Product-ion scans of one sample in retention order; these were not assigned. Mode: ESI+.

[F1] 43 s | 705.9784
602.023 [18]; 644.011 [100]; 645.018 [16]; 685.973 [7]; 705.977 [27]

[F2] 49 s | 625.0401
393.972 [3]; 455.988 [2]; 475.994 [2]; 477.989 [4]; 540.006 [12]; 558.017 [4]; 622.029 [100]; 623.032 [18]

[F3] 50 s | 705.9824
84.959 [5]; 602.020 [23]; 603.031 [8]; 622.032 [6]; 644.012 [100]; 645.014 [13]; 646.016 [4]; 705.988 [29]

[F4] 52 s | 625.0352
393.971 [2]; 455.989 [2]; 475.994 [2]; 477.990 [4]; 540.006 [12]; 558.016 [4]; 622.029 [100]; 623.032 [19]

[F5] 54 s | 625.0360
393.971 [2]; 475.994 [2]; 477.989 [4]; 540.006 [11]; 558.018 [3]; 622.029 [100]; 623.032 [17]

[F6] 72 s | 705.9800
582.023 [6]; 602.017 [15]; 622.023 [5]; 644.013 [100]; 645.020 [15]; 705.977 [28]

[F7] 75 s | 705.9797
602.024 [15]; 644.010 [100]; 645.014 [16]; 685.975 [5]; 705.983 [42]

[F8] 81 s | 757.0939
136.076 [11]; 140.069 [5]; 387.026 [2]; 602.017 [2]; 644.009 [100]; 645.012 [17]

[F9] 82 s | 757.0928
136.073 [17]; 140.067 [6]; 622.034 [2]; 644.011 [100]; 644.101 [3]; 645.016 [12]

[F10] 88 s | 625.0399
393.971 [2]; 475.993 [3]; 477.990 [5]; 540.007 [12]; 558.018 [4]; 622.029 [100]; 623.032 [18]

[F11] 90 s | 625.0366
393.971 [2]; 455.987 [2]; 475.995 [2]; 477.990 [4]; 540.007 [11]; 558.017 [4]; 622.029 [100]; 623.032 [17]

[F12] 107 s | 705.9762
602.023 [20]; 643.940 [5]; 644.009 [100]; 645.009 [15]; 705.977 [36]

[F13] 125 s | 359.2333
202.103 [5]; 209.166 [7]; 211.108 [8]; 237.143 [25]; 246.149 [100]; 249.158 [8]; 265.124 [25]; 283.131 [20]; 301.142 [17]; 311.126 [11]

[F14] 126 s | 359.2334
100.113 [5]; 202.103 [6]; 211.111 [5]; 237.144 [15]; 246.148 [100]; 249.157 [9]; 265.123 [21]; 283.133 [18]; 301.143 [17]; 311.128 [7]

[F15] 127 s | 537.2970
249.156 [5]; 265.122 [15]; 283.133 [17]; 301.142 [13]; 311.128 [100]; 312.133 [9]; 329.138 [46]; 330.139 [6]; 491.290 [16]; 492.291 [5]

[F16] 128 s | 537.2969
249.156 [8]; 265.122 [15]; 283.133 [16]; 301.146 [17]; 311.128 [100]; 312.132 [14]; 329.138 [52]; 330.143 [5]; 491.292 [14]; 492.294 [4]

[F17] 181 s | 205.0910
100.991 [57]; 117.038 [16]; 119.001 [17]; 126.044 [17]; 139.051 [41]; 145.016 [100]; 161.065 [58]; 163.028 [66]; 183.076 [39]; 189.044 [65]

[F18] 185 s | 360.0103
215.139 [100]; 269.151 [50]

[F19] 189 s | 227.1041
100.991 [63]; 139.051 [30]; 145.018 [100]; 161.065 [50]; 163.028 [78]; 183.078 [28]; 189.043 [90]; 205.090 [23]; 207.054 [46]; 227.104 [19]

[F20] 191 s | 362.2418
362.241 [100]

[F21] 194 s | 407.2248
405.210 [86]; 407.226 [100]

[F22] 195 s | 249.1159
100.991 [38]; 145.018 [97]; 161.065 [60]; 163.028 [51]; 189.043 [100]; 205.090 [42]; 207.055 [72]; 227.104 [63]; 233.070 [98]; 249.116 [36]

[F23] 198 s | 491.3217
249.119 [4]; 437.237 [10]; 489.306 [13]; 491.318 [100]

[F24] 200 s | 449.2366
449.235 [100]

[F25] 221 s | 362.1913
89.059 [13]; 133.087 [11]; 145.019 [10]; 189.044 [12]; 196.084 [5]; 233.068 [10]; 251.081 [7]; 277.094 [6]; 359.681 [15]; 362.190 [100]

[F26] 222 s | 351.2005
73.031 [5]; 89.060 [100]; 133.086 [64]; 134.093 [5]; 144.076 [13]; 166.085 [5]; 177.115 [29]; 199.219 [6]; 331.168 [6]; 347.174 [8]

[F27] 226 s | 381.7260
89.060 [65]; 133.087 [53]; 177.111 [31]; 189.044 [47]; 196.084 [35]; 207.053 [35]; 218.099 [31]; 233.069 [100]; 277.096 [62]; 359.184 [36]

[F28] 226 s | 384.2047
89.059 [7]; 133.085 [11]; 177.114 [12]; 218.104 [7]; 233.067 [9]; 287.156 [5]; 381.692 [9]; 382.199 [8]; 384.204 [100]

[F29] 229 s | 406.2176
89.061 [6]; 100.993 [2]; 133.085 [5]; 145.018 [3]; 177.112 [3]; 233.069 [3]; 277.103 [2]; 403.206 [6]; 403.710 [5]; 406.217 [100]

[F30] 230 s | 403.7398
177.111 [79]; 189.041 [87]; 196.087 [80]; 218.099 [54]; 233.071 [96]; 259.113 [46]; 277.094 [100]; 381.198 [73]

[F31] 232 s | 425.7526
89.060 [100]; 133.086 [87]; 144.077 [34]; 177.112 [94]; 196.084 [31]; 207.055 [31]; 233.069 [56]; 277.098 [62]; 321.121 [38]; 403.207 [52]

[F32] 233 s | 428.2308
89.062 [4]; 133.087 [4]; 177.112 [3]; 207.055 [2]; 277.096 [3]; 403.216 [1]; 425.219 [6]; 425.722 [4]; 426.228 [1]; 428.230 [100]

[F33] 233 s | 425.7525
89.062 [96]; 133.087 [58]; 177.109 [67]; 207.053 [55]; 233.068 [68]; 277.093 [42]; 281.075 [41]; 403.206 [100]

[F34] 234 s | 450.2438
89.061 [2]; 133.087 [3]; 144.076 [1]; 177.112 [2]; 233.070 [1]; 277.097 [1]; 447.237 [7]; 447.736 [4]; 448.236 [2]; 450.243 [100]

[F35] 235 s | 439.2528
89.060 [89]; 131.069 [6]; 133.087 [100]; 134.090 [8]; 144.078 [21]; 166.090 [6]; 177.112 [52]; 178.117 [7]; 221.139 [11]; 287.150 [6]

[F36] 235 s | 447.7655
89.061 [72]; 133.086 [100]; 144.078 [24]; 177.112 [41]; 196.085 [18]; 233.070 [37]; 251.080 [19]; 277.094 [26]; 321.120 [18]; 425.222 [18]

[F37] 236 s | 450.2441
89.060 [4]; 133.087 [4]; 174.077 [1]; 177.114 [1]; 189.042 [2]; 277.094 [2]; 447.237 [7]; 447.735 [4]; 448.240 [1]; 450.244 [100]

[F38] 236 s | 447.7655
89.060 [100]; 277.094 [69]; 277.998 [61]

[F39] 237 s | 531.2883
305.157 [1]; 349.178 [1]; 393.212 [2]; 437.238 [2]; 493.271 [1]; 525.294 [1]; 528.279 [8]; 528.783 [7]; 529.281 [3]; 531.288 [100]

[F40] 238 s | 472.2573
89.060 [2]; 133.086 [3]; 144.078 [1]; 177.112 [2]; 277.094 [1]; 447.238 [1]; 469.248 [5]; 469.750 [4]; 470.250 [1]; 472.257 [100]

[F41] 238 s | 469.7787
89.061 [69]; 133.086 [100]; 134.090 [15]; 144.077 [34]; 166.091 [24]; 177.112 [35]; 218.100 [16]; 221.139 [22]; 233.070 [28]; 447.745 [13]

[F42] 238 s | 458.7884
87.043 [9]; 89.060 [65]; 90.063 [12]; 133.086 [100]; 134.090 [9]; 144.077 [18]; 177.112 [46]; 199.094 [5]; 243.120 [6]; 391.200 [6]

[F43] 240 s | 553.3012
349.185 [1]; 393.206 [1]; 437.234 [1]; 493.267 [1]; 525.283 [1]; 537.289 [1]; 550.291 [7]; 550.797 [4]; 551.298 [2]; 553.301 [100]

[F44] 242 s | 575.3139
133.086 [2]; 393.211 [1]; 481.256 [2]; 525.291 [1]; 537.285 [1]; 572.305 [7]; 572.808 [5]; 573.305 [3]; 573.806 [1]; 575.314 [100]

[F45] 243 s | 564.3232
89.060 [100]; 133.085 [50]; 144.076 [31]; 177.110 [27]; 349.184 [22]; 393.215 [29]; 437.233 [51]; 481.259 [44]; 525.279 [39]; 537.282 [23]

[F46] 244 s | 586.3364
89.061 [92]; 133.085 [100]; 177.112 [48]; 437.234 [80]; 481.262 [61]; 493.264 [36]; 525.288 [54]; 537.289 [37]; 569.313 [54]; 581.316 [35]

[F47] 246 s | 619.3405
393.971 [6]; 413.975 [4]; 415.974 [3]; 455.988 [5]; 475.995 [6]; 477.990 [10]; 540.006 [27]; 558.019 [9]; 616.331 [6]; 619.341 [100]

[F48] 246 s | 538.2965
89.062 [1]; 133.086 [2]; 144.077 [1]; 177.113 [1]; 535.290 [2]; 535.792 [2]; 536.286 [2]; 538.295 [100]

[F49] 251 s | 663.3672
89.060 [2]; 133.085 [2]; 437.237 [1]; 481.260 [1]; 525.290 [1]; 569.318 [1]; 660.357 [5]; 660.859 [4]; 661.364 [1]; 663.367 [100]

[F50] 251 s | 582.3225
133.084 [2]; 177.113 [3]; 475.999 [2]; 558.023 [3]; 579.294 [2]; 579.814 [3]; 582.323 [100]

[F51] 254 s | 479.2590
89.059 [3]; 133.085 [6]; 144.077 [4]; 233.069 [9]; 277.098 [5]; 437.237 [5]; 449.238 [5]; 476.314 [4]; 477.255 [27]; 479.258 [100]

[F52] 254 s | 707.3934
89.061 [1]; 133.086 [2]; 481.265 [1]; 525.289 [1]; 657.363 [1]; 704.383 [3]; 704.887 [2]; 705.387 [2]; 705.884 [1]; 707.392 [100]

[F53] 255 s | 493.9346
89.060 [6]; 133.085 [8]; 177.113 [3]; 233.072 [5]; 277.096 [4]; 437.237 [5]; 481.265 [6]; 491.926 [27]; 492.266 [21]; 493.934 [100]

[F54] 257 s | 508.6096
89.060 [6]; 133.086 [6]; 177.114 [3]; 233.069 [3]; 437.239 [3]; 449.235 [3]; 493.258 [3]; 506.603 [23]; 506.937 [16]; 508.609 [100]

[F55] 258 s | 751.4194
89.060 [2]; 129.051 [1]; 133.087 [2]; 525.290 [2]; 613.340 [1]; 657.374 [1]; 748.408 [2]; 748.918 [2]; 749.424 [2]; 751.419 [100]

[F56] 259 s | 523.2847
89.061 [4]; 133.085 [4]; 144.077 [4]; 277.107 [2]; 449.232 [2]; 481.265 [4]; 493.262 [2]; 521.279 [36]; 521.612 [17]; 523.284 [100]

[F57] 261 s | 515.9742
80.056 [9]; 87.045 [13]; 89.061 [98]; 90.065 [10]; 101.063 [17]; 102.068 [14]; 133.086 [100]; 145.087 [20]; 177.114 [39]; 437.235 [6]

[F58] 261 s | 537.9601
89.060 [4]; 133.087 [5]; 177.112 [6]; 277.094 [2]; 437.237 [4]; 481.266 [3]; 535.309 [10]; 535.954 [24]; 536.290 [12]; 537.959 [100]

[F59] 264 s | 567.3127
89.060 [3]; 133.087 [5]; 144.077 [2]; 210.146 [2]; 233.070 [3]; 525.285 [3]; 550.637 [2]; 565.304 [15]; 565.635 [11]; 567.310 [100]

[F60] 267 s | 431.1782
124.938 [14]; 185.115 [4]; 287.063 [13]; 288.067 [1]; 425.161 [1]; 431.178 [100]

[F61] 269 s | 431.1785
124.938 [14]; 185.115 [4]; 287.063 [13]; 288.067 [1]; 425.161 [1]; 431.178 [100]

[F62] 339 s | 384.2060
95.088 [7]; 133.027 [7]; 135.111 [7]; 137.132 [31]; 148.039 [21]; 149.024 [100]; 150.037 [7]; 166.050 [34]; 284.164 [16]; 285.174 [10]

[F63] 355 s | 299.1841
88.077 [29]; 102.095 [12]; 106.088 [33]; 253.177 [33]; 284.295 [100]; 299.183 [72]

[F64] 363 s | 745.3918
370.809 [3]; 745.393 [100]

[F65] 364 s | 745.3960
226.949 [5]; 745.396 [100]

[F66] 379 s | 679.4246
278.894 [2]; 679.425 [100]

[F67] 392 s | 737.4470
133.086 [2]; 307.263 [10]; 308.268 [2]; 671.412 [2]; 671.908 [2]; 719.762 [2]; 734.092 [2]; 734.428 [6]; 734.774 [4]; 737.448 [100]

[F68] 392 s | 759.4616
89.063 [1]; 133.084 [2]; 140.068 [1]; 307.265 [10]; 308.267 [2]; 693.417 [3]; 693.911 [1]; 719.421 [1]; 734.099 [2]; 759.460 [100]

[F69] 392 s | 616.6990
307.264 [10]; 331.957 [14]; 393.971 [18]; 415.975 [12]; 455.991 [22]; 475.995 [22]; 477.991 [41]; 540.006 [86]; 558.018 [25]; 616.700 [100]

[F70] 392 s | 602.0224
200.949 [7]; 307.265 [18]; 533.127 [8]; 558.009 [6]; 558.338 [4]; 558.667 [5]; 569.324 [4]; 587.345 [4]; 600.018 [4]; 602.022 [100]

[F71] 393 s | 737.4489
89.059 [2]; 133.088 [4]; 245.224 [2]; 307.263 [10]; 308.265 [2]; 690.412 [1]; 734.438 [4]; 734.770 [2]; 734.945 [2]; 737.447 [100]

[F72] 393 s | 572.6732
81.071 [7]; 240.880 [6]; 307.260 [20]; 308.265 [6]; 310.852 [6]; 570.328 [5]; 572.670 [100]

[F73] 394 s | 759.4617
133.087 [2]; 140.068 [4]; 177.112 [2]; 216.922 [2]; 307.264 [6]; 308.265 [3]; 693.408 [2]; 693.922 [2]; 757.452 [1]; 759.460 [100]

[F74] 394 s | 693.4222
307.265 [8]; 646.392 [7]; 675.394 [6]; 675.736 [6]; 690.076 [18]; 690.414 [39]; 690.745 [17]; 691.089 [7]; 691.412 [6]; 693.422 [100]

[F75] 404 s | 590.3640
89.061 [1]; 133.088 [1]; 144.078 [1]; 307.262 [5]; 308.267 [1]; 533.128 [1]; 533.312 [1]; 587.346 [1]; 587.856 [1]; 590.363 [100]

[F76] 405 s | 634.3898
226.949 [4]; 307.267 [4]; 371.166 [2]; 437.186 [2]; 568.356 [5]; 568.852 [2]; 569.364 [2]; 577.345 [2]; 634.390 [100]

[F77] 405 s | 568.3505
158.965 [2]; 177.110 [1]; 226.952 [1]; 307.265 [6]; 308.264 [2]; 371.156 [1]; 511.813 [1]; 568.351 [100]

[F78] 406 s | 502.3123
133.085 [5]; 158.971 [3]; 249.119 [3]; 299.055 [7]; 307.265 [5]; 308.278 [4]; 371.163 [3]; 502.311 [100]

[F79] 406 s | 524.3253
109.101 [3]; 121.102 [2]; 133.086 [3]; 262.923 [2]; 307.261 [4]; 524.324 [100]

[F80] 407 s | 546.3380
307.263 [5]; 543.328 [4]; 546.339 [100]

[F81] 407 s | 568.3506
133.086 [2]; 158.967 [3]; 307.261 [6]; 568.350 [100]

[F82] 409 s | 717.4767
717.478 [100]

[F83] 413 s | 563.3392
158.966 [1]; 227.201 [10]; 228.204 [1]; 497.300 [1]; 563.339 [100]

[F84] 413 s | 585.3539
128.956 [2]; 227.202 [8]; 228.204 [1]; 301.138 [1]; 519.313 [10]; 519.816 [6]; 558.023 [4]; 585.353 [100]

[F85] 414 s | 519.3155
133.087 [1]; 227.200 [9]; 228.204 [2]; 519.314 [100]

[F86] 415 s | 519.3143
227.200 [10]; 228.203 [2]; 416.237 [1]; 453.274 [5]; 453.770 [4]; 516.310 [1]; 517.375 [1]; 519.314 [100]

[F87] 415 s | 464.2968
81.070 [2]; 133.086 [5]; 227.201 [100]; 228.203 [18]; 333.188 [5]; 377.219 [5]; 431.261 [6]; 431.769 [4]

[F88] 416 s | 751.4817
751.482 [100]

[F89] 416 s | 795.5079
663.430 [1]; 795.508 [100]

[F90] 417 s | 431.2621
90.978 [4]; 227.199 [33]; 228.203 [10]; 233.075 [5]; 428.253 [8]; 429.317 [18]; 431.261 [100]

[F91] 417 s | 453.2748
227.201 [28]; 453.273 [100]

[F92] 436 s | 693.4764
216.926 [8]; 226.952 [6]; 437.195 [4]; 693.475 [100]

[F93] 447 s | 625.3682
393.971 [4]; 455.987 [3]; 475.994 [3]; 477.990 [5]; 540.006 [12]; 541.010 [3]; 558.017 [4]; 622.029 [100]; 623.032 [24]

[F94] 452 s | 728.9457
135.001 [2]; 200.957 [4]; 216.924 [4]; 226.952 [3]; 264.926 [2]; 307.263 [5]; 308.263 [2]; 533.135 [3]; 728.945 [100]

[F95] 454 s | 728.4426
89.060 [3]; 140.067 [2]; 158.965 [2]; 200.956 [3]; 216.923 [3]; 307.266 [4]; 507.276 [2]; 728.442 [100]

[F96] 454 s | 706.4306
90.978 [2]; 226.950 [8]; 507.265 [3]; 508.286 [3]; 640.386 [2]; 644.020 [5]; 706.430 [100]

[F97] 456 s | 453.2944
453.293 [100]

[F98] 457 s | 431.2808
90.976 [8]; 138.992 [7]; 158.965 [19]; 226.950 [7]; 311.292 [6]; 431.281 [100]

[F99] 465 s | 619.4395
331.954 [2]; 393.971 [5]; 413.978 [3]; 415.972 [3]; 455.987 [5]; 475.995 [4]; 477.988 [8]; 540.006 [23]; 558.017 [8]; 619.439 [100]

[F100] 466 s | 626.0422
393.966 [2]; 477.994 [3]; 478.991 [3]; 540.003 [3]; 541.007 [9]; 558.019 [2]; 622.032 [11]; 622.445 [3]; 623.032 [100]; 624.035 [17]

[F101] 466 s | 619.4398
331.955 [6]; 393.971 [10]; 413.975 [6]; 415.973 [7]; 455.989 [8]; 475.995 [10]; 477.990 [16]; 540.007 [43]; 558.017 [14]; 619.440 [100]

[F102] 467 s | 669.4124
158.964 [3]; 200.953 [8]; 216.919 [4]; 622.035 [2]; 667.392 [2]; 669.409 [100]

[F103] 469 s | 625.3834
393.970 [3]; 455.988 [3]; 475.994 [3]; 477.990 [5]; 540.006 [11]; 541.008 [3]; 558.018 [4]; 622.029 [100]; 623.031 [25]; 625.383 [10]

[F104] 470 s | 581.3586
89.061 [1]; 133.087 [1]; 307.262 [1]; 443.267 [1]; 581.359 [100]

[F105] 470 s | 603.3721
114.124 [1]; 128.954 [1]; 158.964 [1]; 200.956 [3]; 262.923 [1]; 603.371 [100]

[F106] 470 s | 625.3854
393.970 [3]; 415.973 [2]; 455.988 [3]; 475.991 [3]; 477.990 [6]; 540.006 [14]; 541.012 [2]; 558.017 [4]; 622.028 [100]; 623.032 [26]

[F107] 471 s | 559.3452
158.963 [1]; 216.923 [1]; 307.262 [1]; 559.345 [100]

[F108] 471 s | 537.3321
200.952 [1]; 307.266 [1]; 308.267 [1]; 537.332 [100]

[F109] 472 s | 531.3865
200.956 [5]; 531.388 [100]

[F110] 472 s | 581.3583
200.953 [6]; 515.319 [19]; 515.817 [14]; 516.327 [6]; 581.357 [100]

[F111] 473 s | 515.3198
95.085 [1]; 128.952 [1]; 200.104 [1]; 515.318 [100]

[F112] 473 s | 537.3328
200.953 [6]; 216.922 [2]; 534.321 [2]; 535.325 [2]; 537.332 [100]

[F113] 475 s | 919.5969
226.950 [1]; 644.009 [1]; 919.596 [100]

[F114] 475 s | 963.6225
90.979 [3]; 158.963 [2]; 203.071 [2]; 226.952 [7]; 304.265 [4]; 506.147 [3]; 831.549 [3]; 963.619 [100]

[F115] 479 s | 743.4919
743.491 [100]

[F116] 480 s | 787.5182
200.951 [1]; 226.950 [1]; 242.943 [1]; 310.929 [2]; 325.213 [1]; 378.916 [1]; 446.918 [1]; 787.519 [100]

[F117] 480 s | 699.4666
226.951 [1]; 699.465 [100]

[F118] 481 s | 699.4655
226.951 [1]; 699.465 [100]

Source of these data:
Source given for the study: Marine Sediment
Instrument: impact
Material: marine reef sediment
Method: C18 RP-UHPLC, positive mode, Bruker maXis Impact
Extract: 50% methanol
Study: SEED Sediment Samples Dec 2018
